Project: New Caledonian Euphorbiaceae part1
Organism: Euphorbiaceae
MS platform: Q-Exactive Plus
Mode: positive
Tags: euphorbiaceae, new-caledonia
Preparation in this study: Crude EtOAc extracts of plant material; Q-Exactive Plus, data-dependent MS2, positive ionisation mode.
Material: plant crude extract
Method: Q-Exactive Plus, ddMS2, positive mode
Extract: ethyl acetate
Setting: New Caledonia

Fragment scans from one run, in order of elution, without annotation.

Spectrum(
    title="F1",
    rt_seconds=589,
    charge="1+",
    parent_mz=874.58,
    ions={459.2195: 4, 460.2227: 14, 461.2279: 14, 462.2348: 8, 463.2395: 3, 493.2544: 4, 520.2436: 4, 521.2454: 5, 533.2562: 32, 534.2597: 87, 535.2628: 92, 536.2658: 19, 562.2540: 3, 592.2700: 5, 593.2751: 40, 594.2798: 100, 595.2836: 97, 596.2867: 27}
)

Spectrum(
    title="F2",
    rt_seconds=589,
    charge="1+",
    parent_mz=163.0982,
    ions={54.0347: 82, 80.0377: 9, 81.0455: 54, 82.0532: 2, 95.0612: 10, 97.0766: 4, 107.0861: 7, 113.9642: 9, 120.0559: 2, 121.0642: 10, 121.1013: 2, 122.0718: 100, 123.0752: 2, 135.1044: 4, 136.0874: 70, 137.0906: 5, 140.0822: 5, 163.0983: 87}
)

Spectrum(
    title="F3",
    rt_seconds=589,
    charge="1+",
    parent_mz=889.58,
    ions={476.2137: 29, 503.2438: 50, 504.2480: 81, 516.2482: 33, 522.2618: 40, 531.2394: 51, 532.2426: 94, 533.2470: 32, 549.2480: 66, 550.2535: 100, 551.2578: 45, 559.2335: 30, 560.2374: 57, 591.2602: 31, 592.2642: 63, 609.2699: 43, 610.2740: 86, 611.2777: 32}
)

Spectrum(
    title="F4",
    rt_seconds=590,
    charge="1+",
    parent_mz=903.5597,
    ions={459.2194: 26, 491.2012: 43, 492.2042: 36, 501.2244: 24, 503.2509: 41, 519.2404: 86, 520.2441: 48, 531.2407: 39, 533.2586: 34, 537.2548: 43, 547.2327: 38, 548.2382: 22, 564.2352: 27, 565.2448: 100, 566.2487: 48, 591.2604: 27, 592.2690: 41, 625.2657: 25}
)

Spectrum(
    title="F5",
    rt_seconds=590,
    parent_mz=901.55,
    ions={475.2128: 27, 491.1992: 43, 499.2130: 60, 501.2339: 39, 503.2444: 26, 517.2242: 46, 518.2306: 24, 519.2404: 83, 527.2090: 37, 529.2241: 100, 535.2383: 50, 536.2430: 25, 547.2352: 29, 563.2291: 58, 564.2347: 38, 565.2452: 100, 591.2615: 26, 623.2499: 43}
)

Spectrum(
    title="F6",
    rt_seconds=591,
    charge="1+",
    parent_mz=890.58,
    ions={503.2433: 43, 504.2477: 86, 505.2520: 72, 516.2480: 36, 522.2622: 40, 523.2658: 36, 532.2427: 94, 533.2458: 88, 549.2480: 48, 550.2527: 100, 551.2569: 91, 552.2617: 38, 560.2374: 61, 561.2410: 57, 592.2637: 54, 593.2664: 66, 610.2736: 77, 611.2771: 89}
)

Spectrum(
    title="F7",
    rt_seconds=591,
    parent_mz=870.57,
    ions={459.2178: 19, 460.2241: 9, 461.2317: 4, 491.2456: 2, 492.2525: 4, 505.2192: 3, 519.2388: 11, 520.2436: 3, 531.2399: 8, 532.2452: 6, 533.2551: 100, 534.2585: 3, 560.2416: 3, 577.2449: 3, 591.2599: 4, 592.2682: 36, 593.2760: 98}
)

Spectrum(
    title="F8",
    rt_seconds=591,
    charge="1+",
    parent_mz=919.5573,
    ions={267.1486: 22, 268.1573: 25, 475.2128: 37, 503.2522: 37, 519.2464: 23, 535.2339: 50, 536.2404: 24, 547.2347: 100, 548.2405: 46, 549.2512: 66, 563.2284: 32, 579.2635: 44, 581.2391: 24, 591.2221: 21, 607.2559: 87, 608.2624: 76, 613.2663: 33, 641.2621: 49}
)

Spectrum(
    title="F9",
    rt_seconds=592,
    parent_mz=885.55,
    ions={446.2474: 6, 475.2084: 13, 491.2029: 7, 501.2289: 21, 502.2380: 9, 503.2446: 84, 519.2405: 8, 521.2590: 14, 531.2395: 11, 534.2245: 11, 547.2342: 100, 548.2399: 23, 549.2501: 26, 579.2610: 25, 606.2476: 8, 607.2552: 35, 608.2614: 8, 609.2708: 8}
)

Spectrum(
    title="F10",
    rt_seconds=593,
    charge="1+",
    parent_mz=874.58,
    ions={459.2183: 4, 460.2218: 13, 461.2265: 13, 462.2328: 7, 463.2391: 3, 493.2541: 4, 506.2209: 3, 520.2430: 5, 521.2452: 5, 533.2548: 28, 534.2582: 82, 535.2614: 79, 536.2645: 18, 592.2682: 5, 593.2736: 37, 594.2781: 100, 595.2820: 94, 596.2849: 23}
)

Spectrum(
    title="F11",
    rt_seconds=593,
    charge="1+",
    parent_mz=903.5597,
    ions={459.2183: 25, 491.2015: 42, 492.2049: 33, 501.2316: 31, 503.2498: 41, 519.2399: 88, 520.2450: 44, 531.2401: 42, 533.2595: 36, 537.2523: 51, 547.2340: 34, 564.2347: 28, 565.2444: 100, 566.2490: 44, 591.2634: 24, 592.2697: 45, 607.2550: 21, 625.2653: 24}
)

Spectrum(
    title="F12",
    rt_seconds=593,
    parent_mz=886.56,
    ions={475.2114: 35, 477.2251: 16, 485.2335: 21, 503.2444: 100, 515.2446: 33, 521.2589: 43, 531.2394: 100, 536.2412: 13, 547.2335: 36, 548.2408: 32, 549.2496: 99, 550.2569: 21, 559.2339: 61, 563.2653: 14, 577.2443: 16, 591.2600: 68, 608.2616: 15, 609.2704: 93}
)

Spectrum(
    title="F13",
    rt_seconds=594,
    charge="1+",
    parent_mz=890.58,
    ions={503.2429: 36, 504.2475: 82, 505.2513: 70, 522.2621: 41, 523.2646: 36, 531.2397: 32, 532.2426: 91, 533.2455: 81, 549.2478: 40, 550.2522: 100, 551.2567: 98, 552.2615: 35, 560.2372: 50, 561.2401: 58, 592.2643: 51, 593.2664: 58, 610.2733: 75, 611.2767: 82}
)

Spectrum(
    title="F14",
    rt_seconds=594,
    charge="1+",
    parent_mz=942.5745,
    ions={459.2168: 43, 460.2266: 37, 475.2116: 37, 503.2472: 44, 519.2427: 79, 531.2396: 87, 532.2491: 33, 533.2568: 61, 535.2328: 35, 547.2342: 100, 548.2314: 39, 549.2526: 35, 563.2263: 33, 579.2253: 42, 591.2615: 39, 592.2699: 72, 607.2556: 75, 608.2611: 81}
)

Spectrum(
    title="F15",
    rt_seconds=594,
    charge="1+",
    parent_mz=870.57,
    ions={459.2177: 17, 460.2242: 8, 461.2324: 4, 492.2520: 4, 505.2192: 3, 519.2389: 10, 520.2449: 3, 531.2396: 7, 532.2456: 5, 533.2550: 100, 534.2581: 3, 560.2408: 2, 577.2453: 3, 591.2595: 3, 592.2680: 36, 593.2760: 97}
)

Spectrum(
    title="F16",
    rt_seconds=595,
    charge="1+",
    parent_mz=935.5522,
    ions={491.2007: 35, 492.2131: 30, 493.2231: 25, 501.2312: 19, 503.2382: 27, 519.2419: 52, 521.2174: 19, 535.2407: 17, 536.2454: 15, 537.2166: 22, 551.2316: 29, 552.2374: 16, 563.2281: 21, 564.2361: 23, 565.2452: 100, 566.2469: 23, 595.2593: 17, 623.2490: 36}
)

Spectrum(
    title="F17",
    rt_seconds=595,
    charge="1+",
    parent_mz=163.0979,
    ions={54.0346: 83, 80.0375: 7, 81.0453: 61, 82.0530: 4, 83.0609: 3, 95.0607: 8, 97.0764: 7, 107.0862: 3, 113.9641: 4, 121.0641: 10, 121.0762: 6, 122.0716: 100, 123.0744: 3, 135.1043: 4, 136.0870: 62, 137.0907: 4, 140.0821: 6, 163.0979: 89}
)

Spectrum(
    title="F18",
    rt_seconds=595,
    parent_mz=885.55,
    ions={475.2098: 14, 491.2046: 7, 501.2297: 20, 502.2385: 11, 503.2453: 84, 504.2505: 7, 519.2411: 7, 521.2598: 15, 531.2401: 13, 534.2262: 11, 547.2349: 100, 548.2407: 23, 549.2505: 27, 579.2614: 26, 606.2480: 8, 607.2560: 37, 608.2620: 8, 609.2714: 9}
)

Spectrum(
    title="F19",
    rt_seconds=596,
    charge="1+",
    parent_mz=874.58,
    ions={459.2192: 5, 460.2221: 14, 461.2263: 15, 462.2330: 8, 463.2397: 3, 492.2488: 3, 493.2546: 4, 520.2449: 4, 521.2462: 5, 533.2556: 30, 534.2589: 86, 535.2623: 83, 536.2649: 19, 592.2693: 6, 593.2747: 40, 594.2792: 100, 595.2830: 95, 596.2858: 25}
)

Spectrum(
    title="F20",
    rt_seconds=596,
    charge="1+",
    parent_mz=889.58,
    ions={476.2165: 31, 503.2458: 55, 504.2501: 76, 516.2496: 33, 522.2644: 41, 531.2411: 51, 532.2444: 99, 533.2478: 33, 549.2501: 64, 550.2551: 100, 551.2602: 48, 559.2359: 31, 560.2391: 55, 591.2631: 27, 592.2661: 59, 609.2720: 41, 610.2760: 89, 611.2791: 29}
)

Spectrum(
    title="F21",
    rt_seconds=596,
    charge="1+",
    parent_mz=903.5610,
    ions={459.2208: 27, 491.2014: 33, 492.2045: 31, 501.2337: 30, 503.2513: 47, 519.2418: 88, 520.2477: 41, 530.2303: 25, 531.2410: 50, 533.2601: 34, 537.2565: 54, 547.2355: 46, 564.2358: 24, 565.2467: 100, 566.2499: 47, 592.2704: 40, 607.2570: 25, 625.2675: 34}
)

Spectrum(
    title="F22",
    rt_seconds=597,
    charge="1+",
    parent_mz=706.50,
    ions={57.0709: 4, 383.1421: 12, 439.2049: 53, 440.2085: 8, 495.2678: 100, 496.2711: 21, 551.3308: 10, 552.3378: 2}
)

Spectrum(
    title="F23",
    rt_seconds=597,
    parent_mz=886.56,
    ions={475.2133: 29, 477.2273: 14, 485.2355: 20, 503.2461: 87, 515.2462: 32, 521.2609: 41, 531.2412: 100, 536.2428: 11, 547.2355: 19, 548.2429: 27, 549.2516: 94, 550.2588: 21, 559.2358: 62, 563.2675: 13, 577.2466: 15, 591.2621: 65, 608.2645: 13, 609.2727: 91}
)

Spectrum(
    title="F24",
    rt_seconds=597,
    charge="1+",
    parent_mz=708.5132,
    ions={57.0709: 6, 383.1422: 13, 384.1456: 5, 439.2048: 50, 440.2086: 19, 441.2127: 3, 495.2678: 100, 496.2713: 43, 497.2737: 7, 551.3303: 12, 552.3341: 6}
)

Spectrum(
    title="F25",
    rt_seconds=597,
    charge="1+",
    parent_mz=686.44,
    ions={444.3192: 1, 686.4384: 100}
)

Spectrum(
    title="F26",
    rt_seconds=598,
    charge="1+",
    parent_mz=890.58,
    ions={503.2433: 38, 504.2470: 82, 505.2511: 69, 517.2505: 33, 523.2647: 33, 531.2391: 32, 532.2420: 90, 533.2452: 90, 549.2470: 43, 550.2520: 96, 551.2563: 100, 552.2603: 34, 560.2366: 50, 561.2399: 55, 592.2629: 49, 593.2658: 63, 610.2727: 71, 611.2762: 78}
)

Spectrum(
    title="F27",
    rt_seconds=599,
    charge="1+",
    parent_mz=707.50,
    ions={57.0707: 6, 383.1409: 15, 384.1449: 2, 439.2037: 52, 440.2075: 13, 479.3504: 2, 495.2664: 100, 496.2697: 29, 497.2742: 4, 551.3293: 12, 552.3330: 4}
)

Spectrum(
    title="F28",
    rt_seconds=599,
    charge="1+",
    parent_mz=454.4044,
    ions={55.0550: 8, 57.0706: 7, 60.0451: 14, 69.0706: 15, 70.0658: 5, 71.0862: 4, 81.0704: 12, 83.0861: 51, 84.0892: 2, 93.0704: 2, 95.0860: 3, 97.1017: 5, 109.1016: 2, 133.1014: 2, 147.1171: 2, 154.1592: 3, 436.3947: 3, 454.4049: 100}
)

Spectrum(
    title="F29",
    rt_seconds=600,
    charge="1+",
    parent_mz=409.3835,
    ions={69.0705: 25, 81.0705: 55, 83.0861: 17, 95.0860: 100, 107.0859: 33, 109.1015: 60, 111.1171: 22, 121.1015: 46, 123.1171: 50, 133.1014: 18, 135.1170: 44, 137.1326: 74, 147.1170: 25, 149.1326: 49, 161.1325: 29, 163.1483: 35, 175.1482: 23, 271.2422: 29}
)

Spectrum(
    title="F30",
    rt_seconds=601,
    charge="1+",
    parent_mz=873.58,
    ions={459.2200: 6, 460.2240: 13, 461.2301: 9, 462.2366: 4, 492.2533: 4, 519.2404: 4, 520.2454: 5, 533.2577: 56, 534.2609: 93, 535.2642: 28, 536.2675: 3, 561.2480: 3, 578.2526: 2, 592.2712: 14, 593.2772: 67, 594.2818: 100, 595.2850: 30, 596.2886: 4}
)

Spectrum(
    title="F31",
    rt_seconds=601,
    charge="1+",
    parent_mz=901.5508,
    ions={69.0708: 4, 489.1930: 7, 490.1980: 4, 491.2048: 4, 517.2269: 4, 519.2432: 5, 529.2267: 5, 531.2438: 5, 547.2368: 8, 549.2203: 4, 561.2573: 5, 563.2319: 100, 564.2351: 26, 579.2641: 7, 622.2451: 15, 623.2526: 46, 624.2557: 10, 841.5282: 5}
)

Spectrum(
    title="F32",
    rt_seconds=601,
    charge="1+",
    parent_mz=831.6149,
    ions={81.0709: 2, 95.0865: 2, 134.0346: 5, 147.0423: 61, 148.0462: 2, 246.1598: 1, 259.1683: 4, 270.1231: 3, 317.1733: 7, 318.1817: 64, 319.1851: 7, 452.3650: 5, 536.4233: 6, 537.4272: 3, 565.3149: 4, 575.2357: 3, 659.3624: 2, 831.6150: 100}
)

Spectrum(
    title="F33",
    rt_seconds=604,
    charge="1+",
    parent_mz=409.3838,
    ions={69.0706: 26, 81.0706: 56, 95.0862: 100, 107.0860: 36, 109.1017: 62, 111.1173: 21, 121.1017: 46, 123.1173: 48, 133.1014: 19, 135.1172: 34, 137.1328: 85, 147.1171: 28, 149.1329: 48, 161.1326: 33, 163.1486: 32, 175.1484: 19, 177.1643: 18, 271.2426: 25}
)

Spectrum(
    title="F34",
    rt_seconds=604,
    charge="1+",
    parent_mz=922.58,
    ions={473.2348: 37, 485.2353: 25, 503.2463: 29, 504.2517: 23, 515.2455: 50, 516.2493: 30, 531.2404: 54, 532.2438: 40, 533.2556: 32, 559.2353: 48, 560.2393: 29, 825.5334: 51, 826.5368: 58, 843.5428: 75, 844.5460: 100, 845.5533: 22, 853.5278: 30, 854.5336: 45}
)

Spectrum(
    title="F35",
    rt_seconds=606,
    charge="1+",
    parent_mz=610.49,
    ions={57.0707: 3, 69.0705: 3, 71.0861: 3, 81.0704: 2, 83.0861: 2, 95.0860: 2, 111.0444: 11, 125.0599: 3, 135.1170: 4, 145.1012: 3, 163.1118: 5, 165.0911: 100, 166.0945: 10, 177.0909: 3, 181.1223: 10, 203.1069: 6, 205.1225: 4, 217.1224: 7}
)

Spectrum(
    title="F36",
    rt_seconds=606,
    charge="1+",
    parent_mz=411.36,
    ions={57.0706: 26, 69.0705: 48, 71.0862: 20, 81.0704: 48, 83.0860: 41, 95.0859: 75, 105.0702: 25, 107.0857: 21, 109.1015: 41, 123.1171: 25, 133.1013: 28, 145.1011: 31, 147.1168: 39, 157.1011: 35, 159.1169: 22, 163.1479: 20, 175.1117: 100, 411.3604: 24}
)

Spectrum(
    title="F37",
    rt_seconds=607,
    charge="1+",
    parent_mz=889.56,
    ions={477.1859: 41, 503.2451: 48, 504.2484: 66, 531.2400: 56, 532.2426: 100, 533.2504: 50, 534.2592: 34, 549.2511: 49, 550.2593: 81, 551.2354: 66, 560.2362: 56, 581.2009: 91, 582.1985: 47, 592.2635: 57, 593.2714: 38, 609.2676: 38, 610.2698: 84, 611.2563: 41}
)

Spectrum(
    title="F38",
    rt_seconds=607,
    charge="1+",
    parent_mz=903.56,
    ions={64.0150: 16, 491.2070: 25, 492.2096: 12, 519.2418: 19, 531.2391: 19, 532.2437: 11, 533.2567: 17, 537.2559: 10, 547.2328: 43, 548.2362: 14, 565.2463: 21, 575.2279: 16, 576.2336: 13, 591.2606: 100, 592.2636: 79, 593.2732: 26, 607.2546: 16, 625.2658: 11}
)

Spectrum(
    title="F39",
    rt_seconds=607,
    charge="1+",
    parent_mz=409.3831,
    ions={69.0704: 26, 81.0704: 54, 93.0702: 16, 95.0859: 100, 107.0858: 30, 109.1014: 78, 111.1171: 20, 119.0854: 19, 121.1013: 35, 123.1169: 40, 135.1168: 37, 137.1325: 51, 147.1169: 28, 149.1322: 41, 161.1326: 27, 163.1479: 38, 175.1479: 17, 257.2263: 16}
)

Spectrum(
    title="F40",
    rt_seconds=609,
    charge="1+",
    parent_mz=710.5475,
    ions={164.0833: 15, 165.0911: 100, 166.0941: 5, 176.0833: 8, 177.0911: 9, 189.0911: 7, 203.1068: 24, 204.1142: 9, 205.1223: 10, 217.1228: 12, 236.1494: 17, 339.2320: 16, 385.2375: 75, 386.2422: 12, 425.2668: 6, 428.3653: 25, 651.5356: 32, 652.5375: 8}
)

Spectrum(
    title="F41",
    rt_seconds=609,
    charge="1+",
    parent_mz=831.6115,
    ions={121.1016: 1, 194.1280: 4, 204.1121: 6, 228.0760: 3, 241.0836: 6, 311.2957: 3, 356.1969: 4, 384.1908: 14, 385.1955: 2, 397.2005: 2, 451.3569: 7, 452.3625: 32, 453.3656: 5, 507.3795: 4, 565.3110: 6, 650.4871: 18, 651.4941: 8, 831.6115: 100}
)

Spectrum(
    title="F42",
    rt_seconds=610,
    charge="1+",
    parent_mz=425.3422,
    ions={57.0706: 23, 69.0704: 51, 81.0703: 44, 83.0860: 34, 95.0858: 69, 97.1014: 23, 109.1014: 48, 121.1012: 22, 123.1168: 23, 151.0752: 34, 165.0909: 100, 175.0752: 48, 177.0909: 48, 189.0909: 47, 191.1063: 30, 201.0907: 47, 203.1066: 56, 215.1066: 31}
)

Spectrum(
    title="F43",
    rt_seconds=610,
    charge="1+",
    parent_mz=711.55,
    ions={164.0830: 14, 165.0909: 100, 166.0940: 14, 176.0829: 10, 177.0907: 10, 203.1064: 25, 204.1125: 12, 205.1222: 12, 217.1217: 13, 236.1489: 27, 339.2317: 13, 385.2369: 66, 386.2409: 28, 428.3646: 21, 429.3676: 11, 474.3786: 14, 651.5342: 31, 652.5363: 19}
)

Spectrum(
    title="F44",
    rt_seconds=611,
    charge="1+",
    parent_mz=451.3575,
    ions={64.0597: 18, 81.0705: 19, 95.0860: 40, 107.0858: 23, 109.1016: 22, 119.0859: 32, 121.1015: 30, 133.1013: 25, 135.1169: 20, 147.1169: 27, 149.1322: 19, 159.1167: 22, 175.1480: 32, 189.1638: 100, 201.1637: 49, 203.1794: 39, 215.1794: 34, 391.3357: 50}
)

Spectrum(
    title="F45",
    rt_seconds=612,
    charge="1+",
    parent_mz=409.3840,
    ions={64.0150: 26, 69.0706: 23, 81.0706: 49, 95.0861: 100, 107.0861: 29, 109.1016: 92, 121.1017: 47, 123.1172: 41, 135.1173: 39, 137.1328: 48, 147.1171: 23, 149.1327: 46, 161.1329: 23, 163.1483: 31, 175.1484: 20, 177.1644: 20, 189.1648: 19, 203.1799: 20}
)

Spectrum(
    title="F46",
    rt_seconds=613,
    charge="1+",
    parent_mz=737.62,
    ions={58.0658: 8, 60.0815: 3, 144.1020: 17, 162.1126: 5, 236.1494: 100, 237.1529: 7, 456.3690: 20, 457.3722: 3, 474.3795: 41, 475.3831: 6, 480.3687: 3, 482.3845: 6, 498.3796: 4, 499.3820: 2, 500.3951: 9}
)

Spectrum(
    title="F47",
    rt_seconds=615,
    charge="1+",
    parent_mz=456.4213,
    ions={57.0707: 3, 60.0452: 12, 69.0706: 3, 70.0658: 5, 71.0862: 4, 81.0705: 23, 83.0863: 2, 85.1018: 3, 93.0705: 5, 95.0860: 5, 97.1016: 3, 107.0861: 3, 109.1017: 4, 147.1170: 3, 161.1329: 3, 397.3840: 3, 438.4099: 3, 456.4213: 100}
)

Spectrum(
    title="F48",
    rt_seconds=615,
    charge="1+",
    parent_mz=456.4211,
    ions={57.0707: 4, 60.0452: 17, 69.0706: 3, 70.0658: 6, 71.0862: 5, 81.0705: 29, 85.1018: 4, 93.0704: 6, 95.0861: 7, 97.1018: 3, 107.0860: 5, 109.1016: 4, 111.1173: 3, 121.1016: 3, 135.1171: 3, 147.1171: 4, 161.1328: 4, 456.4210: 100}
)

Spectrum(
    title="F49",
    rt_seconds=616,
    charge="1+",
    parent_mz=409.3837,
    ions={69.0704: 23, 81.0703: 52, 83.0859: 16, 95.0858: 100, 107.0857: 26, 109.1013: 76, 111.1170: 15, 121.1012: 35, 123.1168: 45, 135.1168: 32, 137.1324: 59, 147.1165: 18, 149.1323: 34, 161.1322: 21, 163.1480: 25, 177.1637: 18, 203.1792: 17, 231.2103: 18}
)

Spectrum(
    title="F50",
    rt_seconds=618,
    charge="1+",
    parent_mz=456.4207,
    ions={57.0707: 3, 60.0452: 13, 69.0706: 3, 70.0658: 6, 71.0862: 3, 81.0705: 20, 85.1018: 3, 93.0704: 4, 95.0860: 5, 97.1018: 3, 107.0860: 4, 109.1015: 4, 111.1173: 3, 121.1015: 3, 147.1171: 3, 161.1328: 3, 438.4109: 4, 456.4207: 100}
)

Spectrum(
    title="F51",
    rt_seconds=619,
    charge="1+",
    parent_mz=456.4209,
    ions={57.0707: 4, 60.0451: 18, 69.0705: 4, 70.0658: 9, 71.0862: 6, 81.0705: 28, 83.0861: 3, 85.1017: 4, 93.0703: 7, 95.0860: 7, 107.0859: 5, 109.1015: 5, 121.1014: 3, 147.1168: 4, 149.1328: 3, 161.1327: 4, 438.4102: 5, 456.4204: 100}
)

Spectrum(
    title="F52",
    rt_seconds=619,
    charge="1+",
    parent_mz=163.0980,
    ions={54.0346: 89, 80.0375: 6, 81.0454: 57, 81.0705: 5, 93.0703: 5, 95.0608: 10, 95.0859: 4, 97.0767: 6, 107.0860: 14, 113.9641: 3, 121.0643: 7, 121.0766: 5, 121.1013: 7, 122.0716: 100, 123.0795: 3, 136.0872: 57, 140.0823: 8, 163.0981: 97}
)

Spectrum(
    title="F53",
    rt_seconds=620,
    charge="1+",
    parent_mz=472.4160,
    ions={57.0705: 7, 58.0294: 24, 60.0450: 8, 71.0861: 7, 81.0703: 24, 85.1014: 6, 95.0858: 11, 105.0701: 6, 109.1011: 9, 145.1008: 6, 147.1166: 8, 159.1168: 9, 161.1322: 7, 395.3667: 10, 397.3823: 6, 454.4039: 100, 455.4071: 27, 472.4143: 84}
)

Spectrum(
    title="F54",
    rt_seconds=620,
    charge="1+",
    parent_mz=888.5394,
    ions={477.1900: 49, 478.1912: 10, 503.2451: 17, 531.2391: 28, 532.2423: 15, 533.2576: 10, 537.2115: 24, 549.2100: 51, 550.2241: 16, 551.2257: 32, 559.2343: 14, 580.1939: 10, 581.2015: 100, 582.1985: 22, 591.2598: 13, 609.2351: 27, 610.2408: 46, 611.2519: 11}
)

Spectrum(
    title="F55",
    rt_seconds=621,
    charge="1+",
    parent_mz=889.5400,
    ions={477.1910: 53, 478.1943: 27, 479.2080: 15, 521.1824: 9, 522.1792: 10, 532.2450: 14, 537.2133: 27, 538.2152: 14, 549.2133: 46, 550.2143: 28, 551.2271: 81, 552.2323: 19, 580.1959: 11, 581.2023: 100, 582.2023: 48, 609.2316: 24, 610.2404: 54, 611.2421: 29}
)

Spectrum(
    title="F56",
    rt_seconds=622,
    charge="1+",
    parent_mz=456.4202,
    ions={57.0705: 3, 60.0450: 12, 69.0704: 3, 70.0656: 8, 71.0859: 4, 81.0702: 18, 85.1015: 4, 93.0702: 4, 95.0858: 5, 97.1015: 3, 107.0856: 3, 109.1013: 3, 121.1010: 2, 135.1166: 3, 147.1168: 4, 161.1323: 3, 438.4090: 4, 456.4195: 100}
)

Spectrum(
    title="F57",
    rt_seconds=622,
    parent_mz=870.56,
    ions={459.2171: 15, 460.2233: 6, 461.2324: 3, 491.2441: 2, 492.2522: 4, 505.2183: 2, 519.2383: 7, 520.2441: 2, 531.2388: 4, 532.2456: 4, 533.2544: 100, 534.2580: 2, 560.2410: 2, 565.2809: 3, 577.2451: 3, 591.2582: 2, 592.2673: 36, 593.2753: 63}
)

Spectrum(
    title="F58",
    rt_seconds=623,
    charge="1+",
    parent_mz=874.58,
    ions={69.0704: 4, 459.2162: 6, 460.2214: 16, 461.2256: 17, 462.2331: 9, 493.2551: 4, 494.2555: 4, 520.2417: 6, 521.2462: 7, 533.2543: 31, 534.2576: 100, 535.2607: 96, 536.2636: 21, 592.2684: 7, 593.2720: 37, 594.2771: 80, 595.2810: 65, 596.2846: 18}
)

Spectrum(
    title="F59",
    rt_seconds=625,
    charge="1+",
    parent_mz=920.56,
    ions={475.2101: 33, 476.2130: 30, 477.2746: 44, 491.2438: 100, 492.2489: 50, 503.2454: 39, 504.2509: 32, 505.2631: 26, 506.2661: 30, 518.2306: 48, 519.2719: 51, 520.2747: 31, 531.2397: 27, 535.2629: 38, 549.2496: 42, 563.2663: 69, 564.2708: 34, 608.2604: 29}
)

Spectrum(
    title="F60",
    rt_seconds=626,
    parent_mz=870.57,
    ions={459.2179: 15, 460.2247: 7, 461.2333: 3, 491.2444: 2, 492.2522: 4, 505.2190: 2, 519.2388: 7, 520.2445: 2, 531.2399: 4, 532.2462: 4, 533.2552: 100, 560.2418: 2, 565.2824: 2, 577.2451: 3, 591.2601: 2, 592.2684: 34, 593.2761: 60}
)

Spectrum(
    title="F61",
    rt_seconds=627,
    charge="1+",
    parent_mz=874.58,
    ions={459.2178: 5, 460.2210: 16, 461.2256: 16, 462.2323: 9, 492.2485: 3, 493.2540: 5, 520.2409: 6, 521.2460: 6, 533.2542: 34, 534.2576: 100, 535.2606: 95, 536.2634: 21, 567.2884: 3, 592.2687: 6, 593.2725: 36, 594.2769: 80, 595.2809: 68, 596.2833: 18}
)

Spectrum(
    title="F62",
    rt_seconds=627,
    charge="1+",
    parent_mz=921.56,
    ions={476.2097: 37, 477.2634: 39, 478.2746: 54, 491.2432: 74, 492.2473: 100, 493.2519: 33, 504.2492: 49, 505.2579: 32, 506.2677: 36, 507.2731: 30, 518.2265: 32, 519.2303: 30, 520.2858: 66, 535.2750: 38, 536.2659: 45, 563.2640: 44, 564.2684: 73, 565.2723: 28}
)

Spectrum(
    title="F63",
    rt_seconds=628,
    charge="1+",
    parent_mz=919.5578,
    ions={420.2304: 18, 460.2267: 16, 475.2113: 28, 477.2718: 43, 491.2446: 100, 492.2488: 30, 503.2459: 41, 504.2520: 24, 505.2633: 20, 506.2667: 20, 518.2308: 42, 519.2814: 56, 531.2382: 21, 535.2647: 41, 549.2512: 20, 563.2662: 66, 564.2692: 19, 651.2808: 15}
)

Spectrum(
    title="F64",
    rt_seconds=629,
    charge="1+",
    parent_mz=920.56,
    ions={475.2122: 29, 476.2086: 25, 477.2733: 54, 478.2729: 31, 491.2445: 100, 492.2486: 65, 503.2465: 36, 504.2512: 33, 505.2607: 26, 506.2690: 23, 507.2747: 22, 518.2300: 43, 519.2858: 55, 520.2830: 36, 535.2783: 44, 536.2670: 23, 563.2659: 65, 564.2695: 39}
)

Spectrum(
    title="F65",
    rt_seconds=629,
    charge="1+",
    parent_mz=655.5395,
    ions={60.0452: 12, 69.0706: 3, 81.0704: 3, 93.0704: 3, 95.0861: 3, 109.1018: 3, 262.2527: 7, 280.2618: 4, 311.2956: 3, 345.2514: 22, 346.2552: 3, 373.2828: 100, 374.2860: 15, 399.2988: 11, 655.5389: 46}
)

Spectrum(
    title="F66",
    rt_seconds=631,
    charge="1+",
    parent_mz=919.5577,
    ions={420.2318: 26, 475.2124: 46, 476.2085: 24, 477.2629: 46, 491.2454: 100, 492.2530: 27, 503.2466: 64, 504.2517: 32, 505.2625: 25, 518.2310: 83, 519.2853: 56, 521.2124: 22, 531.2396: 29, 535.2646: 52, 549.2501: 34, 563.2670: 84, 607.2552: 24, 651.2839: 25}
)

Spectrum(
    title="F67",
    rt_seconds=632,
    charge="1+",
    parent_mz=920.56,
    ions={420.2319: 23, 452.2204: 25, 475.2114: 47, 476.2122: 34, 477.2652: 31, 491.2450: 63, 492.2494: 46, 503.2455: 47, 504.2521: 39, 518.2314: 100, 519.2328: 40, 520.2885: 25, 535.2635: 42, 536.2499: 28, 549.2486: 24, 563.2664: 62, 564.2696: 40, 651.2816: 25}
)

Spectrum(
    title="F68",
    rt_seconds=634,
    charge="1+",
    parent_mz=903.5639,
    ions={459.2160: 12, 460.2255: 14, 484.2260: 10, 485.2342: 20, 503.2459: 24, 515.2462: 30, 519.2399: 12, 531.2403: 100, 532.2438: 28, 533.2580: 14, 547.2302: 18, 549.2507: 13, 559.2350: 40, 560.2386: 11, 565.2888: 11, 591.2612: 28, 625.3043: 17, 825.5328: 12}
)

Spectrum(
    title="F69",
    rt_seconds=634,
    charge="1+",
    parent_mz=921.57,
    ions={421.2347: 27, 475.2109: 24, 476.2128: 47, 477.2210: 25, 491.2452: 42, 492.2485: 63, 503.2456: 31, 504.2496: 52, 505.2620: 24, 518.2310: 65, 519.2290: 100, 520.2801: 26, 535.2625: 26, 536.2498: 39, 536.2629: 41, 563.2657: 35, 564.2692: 63, 652.2855: 28}
)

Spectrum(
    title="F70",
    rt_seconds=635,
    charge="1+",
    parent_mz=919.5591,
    ions={420.2315: 30, 452.2210: 19, 460.2256: 20, 475.2122: 41, 477.2643: 21, 491.2448: 62, 492.2490: 19, 503.2458: 52, 504.2529: 25, 518.2313: 100, 519.2759: 26, 521.2161: 22, 531.2395: 21, 535.2365: 44, 549.2487: 22, 563.2660: 63, 564.2701: 19, 651.2805: 27}
)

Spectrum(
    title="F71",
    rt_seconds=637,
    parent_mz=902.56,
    ions={459.2176: 29, 460.2262: 100, 461.2339: 16, 473.2348: 21, 492.2530: 67, 503.2452: 14, 505.2214: 30, 515.2449: 18, 519.2396: 61, 520.2467: 21, 531.2396: 22, 533.2557: 24, 547.2740: 22, 591.2613: 31, 593.2771: 16, 606.2847: 14, 635.2869: 23, 825.5322: 51}
)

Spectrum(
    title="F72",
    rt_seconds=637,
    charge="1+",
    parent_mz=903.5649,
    ions={459.2166: 26, 460.2249: 100, 461.2300: 32, 473.2331: 17, 492.2520: 64, 493.2554: 15, 505.2209: 28, 515.2439: 14, 519.2383: 54, 520.2442: 30, 531.2382: 14, 533.2546: 21, 547.2711: 21, 591.2589: 14, 593.2754: 15, 635.2856: 21, 825.5305: 44, 826.5327: 20}
)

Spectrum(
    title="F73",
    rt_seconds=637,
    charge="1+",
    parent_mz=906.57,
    ions={460.2233: 53, 461.2280: 100, 462.2322: 78, 463.2372: 20, 492.2523: 24, 493.2546: 48, 494.2583: 41, 506.2234: 25, 507.2263: 21, 519.2371: 20, 520.2415: 49, 521.2451: 56, 522.2491: 21, 534.2568: 19, 548.2737: 21, 637.2908: 19, 827.5361: 59, 828.5391: 28}
)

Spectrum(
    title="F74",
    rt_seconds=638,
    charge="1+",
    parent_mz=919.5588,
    ions={459.2171: 8, 460.2248: 8, 475.2080: 9, 476.2654: 16, 485.2340: 22, 503.2458: 28, 504.2510: 16, 513.2289: 16, 515.2449: 27, 518.2324: 8, 531.2394: 100, 532.2424: 26, 541.2234: 8, 559.2341: 53, 560.2375: 12, 591.2601: 48, 592.2635: 13, 659.2887: 13}
)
